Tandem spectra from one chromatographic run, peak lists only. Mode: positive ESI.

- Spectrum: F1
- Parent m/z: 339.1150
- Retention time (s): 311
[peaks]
321.132=0.10
263.125=0.10
261.106=0.11
210.106=0.05
178.058=0.07
177.055=1.00
145.026=0.23
127.037=0.09
111.047=0.05
109.026=0.05
99.048=0.05
85.026=0.08
83.050=0.10
81.035=0.05

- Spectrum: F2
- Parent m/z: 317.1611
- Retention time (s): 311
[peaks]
201.077=0.11
183.066=0.14
157.075=0.09
155.072=0.34
141.054=0.10
137.063=0.10
111.045=0.09
101.058=0.10
99.042=0.15
97.029=0.12
95.049=0.13
85.063=0.16
84.054=0.12
83.050=1.00

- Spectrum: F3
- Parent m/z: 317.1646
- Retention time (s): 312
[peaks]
201.078=0.09
183.064=0.15
167.067=0.08
155.069=0.28
141.055=0.14
137.059=0.11
101.059=0.12
99.045=0.11
97.063=0.08
97.029=0.14
95.052=0.09
85.063=0.23
84.052=0.09
83.049=1.00

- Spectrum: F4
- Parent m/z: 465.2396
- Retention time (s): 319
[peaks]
288.058=0.05
287.055=0.09
206.108=0.05
205.107=0.47
188.099=0.10
187.095=1.00
170.089=0.04
169.086=0.28
151.075=0.12
139.074=0.04
111.044=0.04
83.049=0.07

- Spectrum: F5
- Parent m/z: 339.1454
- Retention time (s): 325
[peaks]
339.141=1.00
322.126=0.20
321.127=0.75
263.192=0.11
263.120=0.49
262.120=0.18
261.110=0.60
177.055=0.19
165.053=0.08
145.025=0.08
131.057=0.09
93.072=0.09
83.049=0.35
69.067=0.08

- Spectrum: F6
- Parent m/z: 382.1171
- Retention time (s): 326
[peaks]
200.068=0.08
176.072=0.18
159.065=0.12
158.195=0.05
158.061=1.00
142.052=0.05
134.061=0.05
127.039=0.08
109.029=0.06
103.038=0.20
85.032=0.05
83.049=0.42
81.032=0.08
63.986=0.06

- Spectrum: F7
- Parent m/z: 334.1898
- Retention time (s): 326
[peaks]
202.080=0.11
201.076=1.00
183.066=0.29
165.054=0.09
155.071=0.42
141.055=0.12
137.059=0.10
123.044=0.11
113.059=0.09
101.060=0.11
97.066=0.05
97.029=0.06
85.064=0.09
83.049=0.95

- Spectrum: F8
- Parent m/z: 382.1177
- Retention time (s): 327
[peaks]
200.070=0.10
186.059=0.06
176.069=0.08
159.061=0.17
158.059=1.00
134.060=0.08
127.039=0.06
109.028=0.08
106.072=0.06
105.050=0.06
104.105=0.07
103.039=0.10
85.027=0.09
83.049=0.32

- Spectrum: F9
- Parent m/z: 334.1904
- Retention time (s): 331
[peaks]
202.080=0.10
201.076=1.00
183.065=0.25
165.054=0.10
155.070=0.47
141.055=0.13
137.060=0.10
123.045=0.10
113.059=0.10
101.060=0.12
97.029=0.07
85.065=0.11
84.052=0.06
83.049=0.87

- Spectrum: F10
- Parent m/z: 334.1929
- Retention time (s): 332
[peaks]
202.078=0.09
201.075=1.00
183.065=0.30
165.054=0.10
155.070=0.49
141.054=0.11
137.059=0.11
123.045=0.09
113.059=0.13
101.059=0.12
97.065=0.06
97.028=0.07
85.065=0.07
83.049=0.90

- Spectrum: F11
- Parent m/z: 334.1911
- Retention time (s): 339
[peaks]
202.079=0.11
201.075=0.96
183.065=0.26
165.053=0.10
155.070=0.49
141.055=0.09
137.060=0.07
123.044=0.10
113.059=0.11
101.059=0.10
97.028=0.08
85.064=0.10
84.052=0.06
83.049=1.00

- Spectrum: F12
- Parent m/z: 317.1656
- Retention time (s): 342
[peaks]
201.075=0.29
183.065=0.13
165.054=0.08
155.070=0.34
141.054=0.15
137.060=0.13
123.045=0.12
113.060=0.11
101.060=0.07
97.065=0.08
97.029=0.12
95.049=0.07
85.065=0.23
83.049=1.00

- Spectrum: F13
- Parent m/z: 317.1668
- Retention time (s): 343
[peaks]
201.076=0.29
183.064=0.17
165.054=0.09
155.071=0.38
141.055=0.13
137.060=0.15
123.043=0.10
113.060=0.10
101.060=0.08
97.064=0.09
97.028=0.17
95.049=0.08
85.064=0.18
83.049=1.00

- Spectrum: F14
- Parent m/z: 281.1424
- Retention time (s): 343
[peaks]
190.093=0.06
167.090=0.07
166.086=0.98
164.104=0.14
162.092=0.06
149.090=0.06
148.075=0.33
138.088=0.08
135.083=0.05
124.076=0.33
108.041=0.06
84.050=0.08
83.050=1.00
82.029=0.05

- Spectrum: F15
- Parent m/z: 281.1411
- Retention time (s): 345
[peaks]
166.087=0.38
164.106=0.10
162.091=0.05
148.077=0.17
135.082=0.04
124.078=0.16
121.068=0.03
117.069=0.06
107.084=0.05
91.055=0.05
85.026=0.03
84.052=0.06
83.049=1.00
81.069=0.06

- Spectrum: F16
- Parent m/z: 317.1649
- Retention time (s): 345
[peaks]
201.076=0.28
183.065=0.15
165.054=0.08
155.070=0.35
141.054=0.14
137.059=0.10
123.044=0.10
113.059=0.10
97.065=0.06
97.029=0.15
95.050=0.06
85.064=0.20
84.053=0.05
83.049=1.00

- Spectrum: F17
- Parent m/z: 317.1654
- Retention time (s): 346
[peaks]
201.075=0.26
183.065=0.14
165.055=0.06
155.070=0.36
141.054=0.17
137.060=0.14
123.044=0.11
113.059=0.10
101.059=0.08
97.065=0.08
97.028=0.11
95.048=0.07
85.065=0.20
83.049=1.00

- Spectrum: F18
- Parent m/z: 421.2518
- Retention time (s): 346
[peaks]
403.241=0.15
377.251=0.21
324.172=0.17
323.174=1.00
306.150=0.14
279.181=0.31
264.124=0.24
263.146=0.10
262.155=0.17
241.136=0.10
167.076=0.10
121.067=0.11
83.048=0.80
70.065=0.11

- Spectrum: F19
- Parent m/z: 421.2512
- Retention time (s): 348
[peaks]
421.245=1.00
403.232=0.06
378.260=0.05
377.255=0.09
323.171=0.27
306.145=0.10
280.184=0.06
279.184=0.08
264.123=0.06
263.140=0.05
220.133=0.08
181.122=0.07
121.068=0.05
83.049=0.36

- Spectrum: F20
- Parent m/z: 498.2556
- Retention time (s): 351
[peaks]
300.151=0.07
299.149=0.35
281.137=0.14
202.078=0.11
201.076=1.00
199.097=0.06
193.070=0.09
183.081=0.12
181.122=0.09
181.085=0.07
175.060=0.08
163.074=0.06
155.069=0.10
83.049=0.42

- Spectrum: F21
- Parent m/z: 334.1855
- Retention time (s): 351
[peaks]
202.078=0.05
201.075=0.58
183.065=0.16
165.055=0.05
155.070=0.26
141.054=0.13
137.060=0.06
123.044=0.06
113.060=0.06
101.059=0.06
97.065=0.04
85.065=0.05
84.053=0.05
83.049=1.00

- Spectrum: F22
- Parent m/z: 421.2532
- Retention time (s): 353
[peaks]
403.236=0.17
378.253=0.12
377.256=0.40
324.168=0.22
323.173=0.99
306.145=0.26
279.182=0.48
263.134=0.20
261.160=0.11
224.100=0.18
181.121=0.12
112.083=0.11
83.049=1.00
70.064=0.20

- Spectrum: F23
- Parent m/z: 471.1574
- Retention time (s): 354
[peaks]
326.094=0.03
325.090=0.17
164.042=0.11
163.039=1.00
147.065=0.10
129.054=0.22
85.028=0.40
71.049=0.26

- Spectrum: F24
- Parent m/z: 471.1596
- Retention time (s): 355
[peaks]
325.092=0.17
181.047=0.03
164.042=0.11
163.039=1.00
147.066=0.07
129.055=0.25
85.028=0.36
71.049=0.27

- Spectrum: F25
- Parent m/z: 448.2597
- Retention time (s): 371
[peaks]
269.174=0.12
233.153=0.13
221.154=0.14
172.105=0.17
171.207=0.05
171.102=1.00
153.091=0.23
151.110=0.15
141.093=0.04
135.081=0.20
133.102=0.08
96.052=0.09
95.049=0.80
83.049=0.77

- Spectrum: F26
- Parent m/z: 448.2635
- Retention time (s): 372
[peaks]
269.176=0.09
233.152=0.10
221.152=0.08
172.104=0.08
171.101=1.00
154.095=0.03
153.091=0.19
151.112=0.11
135.081=0.18
133.099=0.04
96.053=0.05
95.049=0.63
93.070=0.05
83.049=0.61

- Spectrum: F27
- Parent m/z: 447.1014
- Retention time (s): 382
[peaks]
349.173=0.05
287.059=0.05
272.063=0.18
271.060=1.00
269.174=0.05
233.152=0.05
171.102=0.53
168.078=0.05
167.071=0.15
153.093=0.11
135.080=0.11
95.049=0.41
84.052=0.07
83.048=0.55

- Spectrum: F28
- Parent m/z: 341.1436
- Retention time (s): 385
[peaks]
311.135=0.07
251.108=0.07
177.052=0.10
175.079=0.09
163.041=0.12
161.060=0.09
156.060=0.08
137.057=0.30
129.050=0.07
125.092=0.08
104.105=0.38
101.061=0.10
85.027=0.09
83.049=1.00

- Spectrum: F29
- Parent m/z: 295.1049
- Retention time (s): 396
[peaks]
202.103=0.06
183.065=0.09
181.046=0.05
121.061=0.04
115.040=0.05
99.043=0.06
97.025=0.06
95.086=0.04
87.047=0.11
85.060=0.04
85.028=0.14
84.052=0.11
83.048=1.00
73.028=0.10

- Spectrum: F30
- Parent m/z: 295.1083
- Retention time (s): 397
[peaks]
185.106=0.04
183.065=0.07
165.054=0.05
161.063=0.05
147.080=0.05
123.042=0.13
115.036=0.09
105.031=0.05
97.028=0.05
95.051=0.06
85.028=0.07
83.049=1.00
73.027=0.10
69.034=0.08

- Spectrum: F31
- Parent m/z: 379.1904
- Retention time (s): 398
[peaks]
281.110=0.12
264.086=0.25
262.106=0.08
260.098=0.08
236.096=0.15
235.106=0.06
218.082=0.07
216.102=0.21
182.048=0.07
181.121=0.10
166.046=0.06
84.053=0.07
83.049=1.00
81.069=0.06

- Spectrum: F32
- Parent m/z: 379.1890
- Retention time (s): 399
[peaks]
288.080=0.07
281.116=0.08
264.086=0.18
262.112=0.20
260.089=0.08
246.072=0.07
236.091=0.23
233.126=0.06
218.080=0.14
216.104=0.09
164.113=0.07
155.108=0.07
84.052=0.07
83.049=1.00

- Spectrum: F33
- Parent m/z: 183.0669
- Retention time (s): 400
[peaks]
130.945=0.04
125.060=0.04
98.986=0.88
97.969=0.19
95.051=0.12
84.053=0.12
83.116=0.11
83.049=1.00
79.054=0.07
68.996=0.07
67.057=0.07

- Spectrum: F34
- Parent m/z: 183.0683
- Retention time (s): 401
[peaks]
105.035=0.04
98.984=0.55
97.969=0.08
95.049=0.09
93.069=0.07
91.053=0.05
84.053=0.12
83.050=1.00
81.068=0.06
79.054=0.04
77.038=0.07
67.077=0.05
67.054=0.12
61.022=0.04

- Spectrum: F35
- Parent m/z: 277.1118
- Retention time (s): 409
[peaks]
241.087=0.05
213.092=0.05
161.058=0.04
149.060=0.07
147.078=0.11
137.025=0.08
135.078=0.06
121.066=0.05
119.085=0.05
113.022=0.20
107.083=0.05
96.016=0.06
95.013=1.00
83.048=0.20

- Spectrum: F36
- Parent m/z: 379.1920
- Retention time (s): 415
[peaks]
281.113=0.05
265.090=0.03
264.087=0.31
237.093=0.05
236.091=0.24
222.078=0.05
218.082=0.07
192.102=0.06
84.054=0.03
83.049=1.00

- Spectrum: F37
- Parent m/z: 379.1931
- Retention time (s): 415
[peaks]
281.107=0.06
265.088=0.05
264.087=0.36
262.105=0.04
246.076=0.04
237.093=0.04
236.092=0.23
222.074=0.03
218.082=0.10
192.104=0.06
84.052=0.06
83.049=1.00

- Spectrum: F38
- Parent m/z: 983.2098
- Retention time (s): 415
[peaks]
509.122=0.05
508.118=0.24
507.113=1.00
479.108=0.04
478.102=0.15
477.102=0.66

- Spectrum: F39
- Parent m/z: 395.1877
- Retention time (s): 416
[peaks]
297.106=0.05
281.117=0.10
264.086=0.17
236.091=0.08
181.122=0.12
111.116=0.03
84.052=0.07
83.049=1.00
81.068=0.04
69.068=0.03

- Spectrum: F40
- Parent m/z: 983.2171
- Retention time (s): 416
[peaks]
509.118=0.07
508.113=0.24
507.112=1.00
479.108=0.05
478.105=0.13
477.103=0.58

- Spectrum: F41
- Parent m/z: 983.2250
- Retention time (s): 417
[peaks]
509.121=0.04
508.118=0.28
507.113=1.00
479.106=0.03
478.106=0.16
477.101=0.68

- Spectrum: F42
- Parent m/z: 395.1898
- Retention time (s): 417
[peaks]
333.179=0.04
297.108=0.04
281.114=0.14
279.098=0.03
264.086=0.15
262.102=0.05
250.109=0.05
236.093=0.10
181.122=0.08
127.040=0.04
84.052=0.06
83.049=1.00

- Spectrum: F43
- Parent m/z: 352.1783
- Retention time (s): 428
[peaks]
260.090=0.08
254.101=0.52
252.124=0.12
236.092=0.12
234.110=0.09
232.099=0.09
208.095=0.23
206.118=0.18
183.063=0.21
165.054=0.07
123.044=0.17
84.051=0.08
83.049=1.00
81.068=0.10

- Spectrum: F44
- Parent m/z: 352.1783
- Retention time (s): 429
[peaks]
260.089=0.07
255.100=0.09
254.102=0.41
252.125=0.08
236.091=0.17
232.097=0.10
212.099=0.04
208.096=0.24
206.118=0.16
190.084=0.11
183.065=0.09
166.085=0.05
84.051=0.05
83.049=1.00

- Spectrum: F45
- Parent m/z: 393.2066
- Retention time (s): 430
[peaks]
295.128=0.16
279.104=0.05
278.099=0.19
277.119=0.05
276.122=0.07
251.109=0.10
250.106=0.69
248.126=0.07
232.095=0.18
204.104=0.11
166.085=0.24
164.106=0.11
84.052=0.05
83.049=1.00

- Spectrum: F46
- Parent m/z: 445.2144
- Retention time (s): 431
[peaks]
329.122=0.07
311.115=0.07
293.098=0.03
272.066=0.12
271.060=1.00
183.065=0.05
165.065=0.04
163.120=0.03
147.064=0.04
129.058=0.06
111.045=0.06
83.049=0.36
69.033=0.04

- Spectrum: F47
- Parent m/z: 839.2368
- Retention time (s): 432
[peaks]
677.180=0.09
661.168=0.12
660.161=0.26
659.157=1.00
642.149=0.09
641.156=0.33
625.133=0.07
624.143=0.46
623.138=0.96
531.118=0.06
461.106=0.11
430.045=0.06
285.075=0.21
181.049=0.29

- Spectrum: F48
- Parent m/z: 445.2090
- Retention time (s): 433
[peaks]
329.120=0.10
311.112=0.08
272.066=0.15
271.156=0.05
271.060=1.00
263.123=0.07
183.064=0.10
165.057=0.11
163.122=0.06
147.066=0.05
129.054=0.12
123.042=0.05
84.053=0.06
83.049=0.65

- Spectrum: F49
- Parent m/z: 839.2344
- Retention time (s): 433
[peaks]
821.220=0.08
677.175=0.07
660.155=0.24
659.160=0.84
642.153=0.08
641.157=0.22
625.139=0.10
624.143=0.33
623.294=0.09
623.137=1.00
531.109=0.08
461.117=0.14
285.073=0.21
181.050=0.11

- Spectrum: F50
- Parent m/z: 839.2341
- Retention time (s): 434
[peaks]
821.189=0.06
677.157=0.07
661.161=0.17
660.161=0.25
659.157=0.95
642.145=0.07
641.153=0.25
625.144=0.08
624.144=0.33
623.142=1.00
531.122=0.10
461.106=0.08
285.076=0.21
181.051=0.06

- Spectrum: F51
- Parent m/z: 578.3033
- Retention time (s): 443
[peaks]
282.142=0.15
281.138=1.00
264.130=0.13
263.127=0.65
181.083=0.04
83.049=0.13

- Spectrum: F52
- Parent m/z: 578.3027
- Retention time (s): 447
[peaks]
298.162=0.03
282.143=0.15
281.138=1.00
264.129=0.12
263.127=0.70
181.085=0.04
83.048=0.14

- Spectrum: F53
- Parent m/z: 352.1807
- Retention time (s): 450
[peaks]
255.105=0.14
254.102=1.00
252.123=0.06
236.092=0.24
218.082=0.08
212.094=0.06
209.099=0.09
208.097=0.60
206.117=0.11
190.087=0.13
166.085=0.05
150.056=0.04
83.049=0.73
81.070=0.04

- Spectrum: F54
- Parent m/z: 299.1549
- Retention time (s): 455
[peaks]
201.076=0.18
183.066=0.16
165.055=0.27
155.071=0.05
141.055=0.13
137.060=0.05
125.060=0.08
123.044=0.10
121.064=0.05
97.065=0.08
95.049=0.06
85.064=0.05
84.053=0.05
83.049=1.00

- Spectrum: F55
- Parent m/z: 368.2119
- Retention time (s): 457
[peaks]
271.124=0.08
270.135=0.17
253.127=0.08
252.125=0.42
250.145=0.07
235.112=0.06
234.115=0.25
206.118=0.26
181.123=0.11
163.112=0.07
141.092=0.08
121.065=0.12
86.061=0.07
83.049=1.00

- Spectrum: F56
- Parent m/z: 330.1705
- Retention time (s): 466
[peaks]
330.168=1.00
264.104=0.03
233.068=0.03
187.059=0.02
174.153=0.03
172.084=0.02
169.052=0.02
149.044=0.02
135.112=0.02
109.877=0.02
109.855=0.02
109.073=0.03
83.048=0.13
81.031=0.02

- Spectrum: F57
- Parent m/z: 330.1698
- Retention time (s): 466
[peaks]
330.168=1.00
279.027=0.03
264.106=0.03
233.062=0.04
232.105=0.03
215.052=0.02
214.068=0.02
201.165=0.03
187.058=0.02
144.842=0.03
123.046=0.03
109.065=0.02
90.059=0.02
83.049=0.15

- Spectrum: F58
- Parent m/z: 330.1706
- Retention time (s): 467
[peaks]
312.160=0.12
296.864=0.21
233.072=0.24
215.059=0.14
214.117=0.20
169.102=0.18
168.067=0.12
150.046=0.15
141.093=0.16
139.036=0.15
97.061=0.12
84.050=0.19
83.048=1.00
53.063=0.12

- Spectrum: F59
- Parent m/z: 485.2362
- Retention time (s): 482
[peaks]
468.217=0.07
467.221=0.06
287.101=0.07
269.091=0.05
188.073=0.07
182.126=0.09
181.122=0.78
177.055=0.06
172.074=0.06
139.113=0.05
135.116=0.09
84.054=0.06
83.049=1.00
81.070=0.10

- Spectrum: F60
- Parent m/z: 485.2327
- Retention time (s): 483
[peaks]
468.222=0.06
467.215=0.08
369.145=0.04
287.103=0.06
247.106=0.05
229.092=0.05
182.127=0.15
181.122=0.72
178.058=0.06
177.054=0.17
139.110=0.08
135.117=0.05
83.049=1.00
81.069=0.12

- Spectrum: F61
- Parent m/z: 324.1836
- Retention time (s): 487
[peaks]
227.117=0.10
226.107=0.95
208.096=0.55
204.136=0.09
192.068=0.07
184.095=0.21
164.041=0.07
163.038=0.46
154.084=0.08
139.072=0.08
121.063=0.12
93.069=0.08
84.055=0.11
83.049=1.00

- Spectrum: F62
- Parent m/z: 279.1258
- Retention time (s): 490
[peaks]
182.082=0.21
166.085=0.03
149.097=0.16
140.071=0.14
135.080=0.05
123.045=0.04
95.050=0.04
95.011=0.06
93.071=0.04
84.052=0.06
83.049=1.00

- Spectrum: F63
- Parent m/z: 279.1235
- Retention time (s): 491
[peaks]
182.081=0.13
165.058=0.03
149.096=0.15
140.070=0.07
136.087=0.07
135.080=0.03
123.043=0.04
95.051=0.04
95.012=0.05
84.051=0.04
83.049=1.00

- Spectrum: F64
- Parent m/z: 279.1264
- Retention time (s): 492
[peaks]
182.083=0.11
149.097=0.28
140.070=0.07
136.088=0.08
135.081=0.05
123.046=0.07
121.064=0.04
105.069=0.04
95.013=0.07
84.052=0.04
83.049=1.00

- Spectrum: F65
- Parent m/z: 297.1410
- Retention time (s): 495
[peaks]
201.077=0.15
199.061=0.05
183.065=0.09
181.047=0.11
151.074=0.14
149.096=0.15
141.052=0.06
139.037=0.04
136.088=0.05
125.061=0.04
121.027=0.08
97.064=0.04
83.049=1.00
67.053=0.04

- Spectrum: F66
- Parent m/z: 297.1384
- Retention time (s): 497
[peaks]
201.080=0.10
199.057=0.11
183.065=0.07
181.049=0.10
165.051=0.07
151.075=0.07
149.095=0.04
139.038=0.08
123.044=0.05
121.063=0.05
121.029=0.13
99.043=0.11
95.048=0.05
83.048=1.00

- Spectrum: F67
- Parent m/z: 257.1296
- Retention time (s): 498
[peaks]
242.101=0.27
241.162=0.08
241.112=0.09
230.289=0.09
229.130=0.32
214.109=0.09
213.108=0.09
212.104=0.11
202.125=0.13
186.118=0.10
181.118=0.08
92.060=0.10
84.053=0.14
83.048=1.00

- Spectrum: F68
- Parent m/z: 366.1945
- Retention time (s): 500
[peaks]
269.121=0.17
268.118=1.00
266.137=0.06
251.108=0.04
250.108=0.27
248.127=0.06
232.098=0.08
223.114=0.05
222.112=0.38
220.131=0.11
204.102=0.19
105.068=0.05
83.049=0.64
81.071=0.05

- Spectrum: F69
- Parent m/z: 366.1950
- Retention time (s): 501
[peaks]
269.122=0.16
268.118=1.00
266.139=0.07
251.112=0.05
250.108=0.21
232.097=0.06
223.119=0.06
222.111=0.34
220.135=0.09
205.106=0.04
204.102=0.15
202.125=0.05
164.072=0.04
83.049=0.49

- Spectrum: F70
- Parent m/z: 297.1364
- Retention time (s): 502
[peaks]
200.064=0.05
199.061=0.34
181.050=0.24
177.056=0.03
153.054=0.07
139.039=0.20
122.032=0.03
121.028=0.46
101.060=0.04
99.045=0.06
93.034=0.12
84.053=0.05
83.049=1.00

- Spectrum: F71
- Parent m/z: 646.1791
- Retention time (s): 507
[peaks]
629.159=0.16
628.153=0.18
611.153=0.11
369.057=0.12
368.057=0.34
353.052=0.11
352.058=0.27
351.054=1.00
350.046=0.43
335.047=0.26
334.045=0.16
333.043=0.62
309.061=0.13
263.075=0.11

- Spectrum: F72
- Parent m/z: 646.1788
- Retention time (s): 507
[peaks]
646.172=0.18
631.164=0.11
629.163=0.12
628.156=0.11
369.056=0.10
368.055=0.26
352.055=0.18
351.051=1.00
350.047=0.23
335.040=0.23
334.046=0.13
333.041=0.55
332.033=0.10
147.045=0.11

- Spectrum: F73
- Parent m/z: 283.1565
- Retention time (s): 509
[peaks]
185.081=0.08
183.062=0.06
167.071=0.10
163.075=0.06
139.074=0.10
125.057=0.10
121.065=0.06
111.079=0.10
107.048=0.08
105.032=0.05
95.048=0.05
93.070=0.23
83.049=1.00
79.054=0.09

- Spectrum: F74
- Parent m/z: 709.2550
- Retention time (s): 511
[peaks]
563.285=0.04
369.122=0.13
351.102=0.06
325.140=0.04
323.132=0.19
311.133=0.04
208.067=0.12
207.242=0.05
207.065=1.00
175.074=0.31
175.037=0.05
163.074=0.15
161.064=0.05
137.064=0.10

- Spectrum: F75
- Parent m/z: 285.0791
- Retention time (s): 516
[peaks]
285.077=1.00
271.051=0.04
270.047=0.12
242.057=0.05
187.056=0.06
186.086=0.06
185.084=0.05
159.060=0.03
153.022=0.03
125.057=0.05
111.079=0.06
93.069=0.05
84.051=0.04
83.049=0.50

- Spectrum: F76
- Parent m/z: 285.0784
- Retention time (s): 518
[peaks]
285.075=1.00
270.053=0.19
242.060=0.08
185.086=0.07
167.068=0.10
139.072=0.06
111.077=0.07
107.051=0.05
101.062=0.05
91.055=0.05
84.053=0.07
83.118=0.04
83.049=0.96
79.054=0.07

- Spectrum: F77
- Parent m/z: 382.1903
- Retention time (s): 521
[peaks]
285.114=0.07
284.112=0.50
266.102=0.16
248.094=0.08
238.104=0.06
226.070=0.18
181.052=0.11
172.061=0.08
130.050=0.14
113.063=0.09
86.059=0.10
85.065=0.07
84.051=0.06
83.049=1.00

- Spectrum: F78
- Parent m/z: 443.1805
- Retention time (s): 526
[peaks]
384.153=0.26
383.147=1.00
368.130=0.11
352.131=0.15
351.123=0.46
323.132=0.22
319.108=0.18
308.098=0.10
291.107=0.15
247.100=0.16
229.085=0.24
167.069=0.17
127.039=0.11
83.050=0.13

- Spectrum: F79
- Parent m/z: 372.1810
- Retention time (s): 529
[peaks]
372.177=1.00
275.335=0.01
275.110=0.04
274.104=0.38
208.061=0.02
185.919=0.01
183.067=0.03
178.090=0.01
131.080=0.02
129.014=0.01
128.081=0.02
95.011=0.01
83.049=0.05

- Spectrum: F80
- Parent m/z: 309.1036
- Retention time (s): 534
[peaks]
295.083=0.06
293.064=0.10
292.067=0.06
291.065=0.39
235.020=0.07
210.110=0.06
192.998=0.12
183.064=0.30
165.054=0.09
123.044=0.15
121.062=0.07
95.048=0.12
84.052=0.07
83.048=1.00

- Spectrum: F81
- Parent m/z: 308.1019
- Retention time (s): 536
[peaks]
293.075=0.07
291.067=0.33
289.064=0.08
273.057=0.08
211.010=0.06
192.998=0.12
184.959=0.07
183.064=0.28
165.052=0.10
123.046=0.23
95.050=0.10
84.050=0.09
83.049=1.00
81.032=0.07

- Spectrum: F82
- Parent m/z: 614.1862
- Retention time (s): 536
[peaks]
366.040=0.16
353.068=0.27
352.062=0.22
337.060=0.24
336.180=1.00
336.061=0.35
335.058=0.88
334.049=0.48
308.071=0.24
293.070=0.29
292.070=0.17
291.065=0.60
290.060=0.84
238.107=0.23

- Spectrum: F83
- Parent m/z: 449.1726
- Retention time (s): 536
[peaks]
337.060=0.04
335.056=0.06
311.097=0.09
310.097=0.47
309.098=1.00
308.098=0.94
293.066=0.04
291.067=0.06
261.058=0.07
260.062=0.12
259.063=0.14
237.069=0.04
183.064=0.12
83.049=0.28

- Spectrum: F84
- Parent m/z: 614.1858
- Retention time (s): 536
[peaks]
614.178=0.30
517.117=0.12
366.041=0.11
353.069=0.17
352.060=0.17
337.059=0.15
336.180=1.00
336.063=0.25
335.055=0.63
334.049=0.31
308.068=0.15
291.066=0.26
290.060=0.58
238.107=0.24

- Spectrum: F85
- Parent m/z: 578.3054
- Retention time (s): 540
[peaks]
282.142=0.16
281.139=1.00
263.128=0.07
184.069=0.08
183.065=0.75
181.087=0.04
163.075=0.03
83.049=0.12

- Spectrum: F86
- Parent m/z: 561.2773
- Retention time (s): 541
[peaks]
282.142=0.06
281.138=0.33
264.131=0.18
263.128=1.00
183.065=0.14
181.086=0.19
163.076=0.06
137.096=0.03
84.052=0.06
83.049=0.88

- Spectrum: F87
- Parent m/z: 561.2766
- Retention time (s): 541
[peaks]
282.142=0.05
281.138=0.28
264.132=0.16
263.127=1.00
237.147=0.03
183.064=0.10
181.085=0.19
163.077=0.06
84.052=0.05
83.049=0.86

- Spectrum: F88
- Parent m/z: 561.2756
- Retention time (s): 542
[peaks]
282.142=0.05
281.138=0.27
264.131=0.17
263.128=1.00
183.065=0.07
181.086=0.17
163.075=0.06
135.116=0.03
84.052=0.05
83.049=0.87

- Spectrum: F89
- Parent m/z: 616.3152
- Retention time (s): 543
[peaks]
337.184=0.19
337.065=0.03
336.180=1.00
335.055=0.06
291.067=0.03
263.129=0.06
238.106=0.25
181.121=0.14
83.049=0.15

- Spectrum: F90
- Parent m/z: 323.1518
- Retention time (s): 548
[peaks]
225.075=0.56
207.063=0.09
184.068=0.08
183.063=0.29
179.070=0.17
165.054=0.41
163.039=0.11
161.056=0.10
147.045=0.26
137.061=0.15
123.043=0.35
119.049=0.31
107.083=0.13
83.049=1.00

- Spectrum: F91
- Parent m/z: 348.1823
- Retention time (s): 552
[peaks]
252.127=0.06
251.113=0.15
250.108=0.73
248.131=0.05
234.113=0.10
232.096=0.19
223.119=0.06
222.113=0.36
220.135=0.05
204.100=0.22
202.125=0.07
192.104=0.12
84.052=0.05
83.049=1.00

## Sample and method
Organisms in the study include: Myoporeae, Eremophila, Bontia daphnoides, Myoporum
Instrument: micrOTOF-Q II
Material: leaf extract
Title: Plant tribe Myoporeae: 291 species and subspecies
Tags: Eremophila, Scrophulariaceae, Myoporeae, diterpenoid, serrulatane, viscidane
